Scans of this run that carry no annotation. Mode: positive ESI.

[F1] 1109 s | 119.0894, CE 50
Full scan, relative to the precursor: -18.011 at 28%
mz_array: [72.080, 73.084]
intensity_array: [74, 100]

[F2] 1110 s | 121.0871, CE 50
mz_array: [56.049, 57.033, 74.078, 103.054, 104.058, 121.084]
intensity_array: [23, 21, 74, 25, 43, 100]

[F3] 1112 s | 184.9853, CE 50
mz_array: [49.737, 53.440, 60.205, 72.081, 82.013, 149.524, 162.274]
intensity_array: [99, 100, 95, 86, 82, 84, 98]

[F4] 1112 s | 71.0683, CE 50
mz_array: [44.948, 71.068]
intensity_array: [10, 100]

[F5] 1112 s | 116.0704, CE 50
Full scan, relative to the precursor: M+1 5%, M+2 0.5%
mz_array: [70.065, 116.070]
intensity_array: [100, 23]

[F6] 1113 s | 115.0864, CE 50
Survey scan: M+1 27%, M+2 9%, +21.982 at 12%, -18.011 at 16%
mz_array: [70.065, 78.865]
intensity_array: [100, 5]

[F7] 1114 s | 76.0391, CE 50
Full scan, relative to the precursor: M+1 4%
mz_array: [58.065, 76.039]
intensity_array: [24, 100]

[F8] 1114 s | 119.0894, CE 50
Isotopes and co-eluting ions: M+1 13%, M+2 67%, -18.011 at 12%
mz_array: [43.851, 73.084, 80.228]
intensity_array: [56, 100, 54]

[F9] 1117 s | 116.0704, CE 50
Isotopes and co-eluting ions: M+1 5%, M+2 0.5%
mz_array: [70.065, 116.070]
intensity_array: [100, 21]

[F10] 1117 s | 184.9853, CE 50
mz_array: [60.916, 94.023, 139.995]
intensity_array: [100, 95, 92]

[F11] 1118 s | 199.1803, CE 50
mz_array: [55.589, 74.096, 95.622, 141.387, 154.249, 183.981]
intensity_array: [75, 100, 76, 81, 93, 85]

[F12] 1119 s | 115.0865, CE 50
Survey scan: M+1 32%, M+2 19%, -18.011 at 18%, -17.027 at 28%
mz_array: [41.765, 44.891, 47.471, 70.065, 115.087]
intensity_array: [4, 6, 5, 100, 10]

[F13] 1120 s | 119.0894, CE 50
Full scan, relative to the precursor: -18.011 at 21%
mz_array: [43.472, 44.023, 59.229, 73.084, 73.767, 75.785]
intensity_array: [53, 42, 42, 100, 42, 46]

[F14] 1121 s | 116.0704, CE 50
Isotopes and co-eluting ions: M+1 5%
mz_array: [70.065, 116.070]
intensity_array: [100, 22]

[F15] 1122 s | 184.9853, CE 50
mz_array: [56.533, 66.795, 83.160]
intensity_array: [87, 100, 93]

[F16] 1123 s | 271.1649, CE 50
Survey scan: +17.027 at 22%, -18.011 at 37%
mz_array: [67.933, 70.065, 123.059, 228.418]
intensity_array: [49, 52, 47, 100]

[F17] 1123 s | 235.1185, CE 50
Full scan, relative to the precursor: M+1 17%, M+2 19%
mz_array: [70.065, 82.053, 110.071, 114.146, 235.120]
intensity_array: [35, 23, 100, 15, 83]

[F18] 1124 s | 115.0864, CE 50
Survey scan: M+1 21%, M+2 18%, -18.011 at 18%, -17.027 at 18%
mz_array: [43.013, 57.989, 70.065, 108.844, 115.086]
intensity_array: [6, 6, 100, 5, 10]

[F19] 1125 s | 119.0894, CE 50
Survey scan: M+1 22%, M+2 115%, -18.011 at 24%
mz_array: [41.409, 46.979, 53.630, 59.868, 63.051, 71.297, 71.332, 73.084, 75.149]
intensity_array: [40, 45, 40, 41, 43, 45, 43, 100, 45]

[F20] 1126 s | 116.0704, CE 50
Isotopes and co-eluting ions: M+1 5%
mz_array: [70.065, 116.071]
intensity_array: [100, 23]

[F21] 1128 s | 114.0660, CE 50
mz_array: [44.049, 49.898, 50.042, 68.049, 114.066]
intensity_array: [100, 19, 22, 47, 51]

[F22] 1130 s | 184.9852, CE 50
mz_array: [46.329, 64.410, 84.039, 120.086]
intensity_array: [77, 72, 72, 100]

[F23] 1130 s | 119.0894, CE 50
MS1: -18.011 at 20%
mz_array: [41.164, 42.594, 45.325, 58.651, 73.084, 100.670]
intensity_array: [34, 38, 49, 39, 100, 43]

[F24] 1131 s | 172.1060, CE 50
mz_array: [45.718, 49.372, 54.545, 62.065, 64.284, 66.483, 66.805, 94.549, 126.101, 145.427]
intensity_array: [64, 57, 64, 63, 59, 66, 67, 87, 100, 63]

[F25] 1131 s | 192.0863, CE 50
mz_array: [63.349, 102.273, 146.097, 155.263]
intensity_array: [92, 83, 100, 79]

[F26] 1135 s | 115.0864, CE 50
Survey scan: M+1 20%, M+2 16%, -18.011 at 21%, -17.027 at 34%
mz_array: [42.236, 42.293, 55.410, 57.859, 66.211, 70.065, 115.087]
intensity_array: [5, 5, 6, 5, 5, 100, 14]

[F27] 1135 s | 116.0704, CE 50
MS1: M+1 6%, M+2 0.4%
mz_array: [70.065, 116.070]
intensity_array: [100, 23]

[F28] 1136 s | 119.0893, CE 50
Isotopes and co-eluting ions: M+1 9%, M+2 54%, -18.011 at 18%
mz_array: [49.189, 50.385, 65.455, 73.084, 87.384, 112.100]
intensity_array: [50, 47, 55, 100, 64, 55]

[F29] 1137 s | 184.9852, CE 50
mz_array: [42.011, 54.281, 125.641, 134.068]
intensity_array: [92, 100, 82, 92]

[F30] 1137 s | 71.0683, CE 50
mz_array: [61.061, 71.068]
intensity_array: [9, 100]

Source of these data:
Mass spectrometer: Thermo Orbitrap Exploris 240
Sample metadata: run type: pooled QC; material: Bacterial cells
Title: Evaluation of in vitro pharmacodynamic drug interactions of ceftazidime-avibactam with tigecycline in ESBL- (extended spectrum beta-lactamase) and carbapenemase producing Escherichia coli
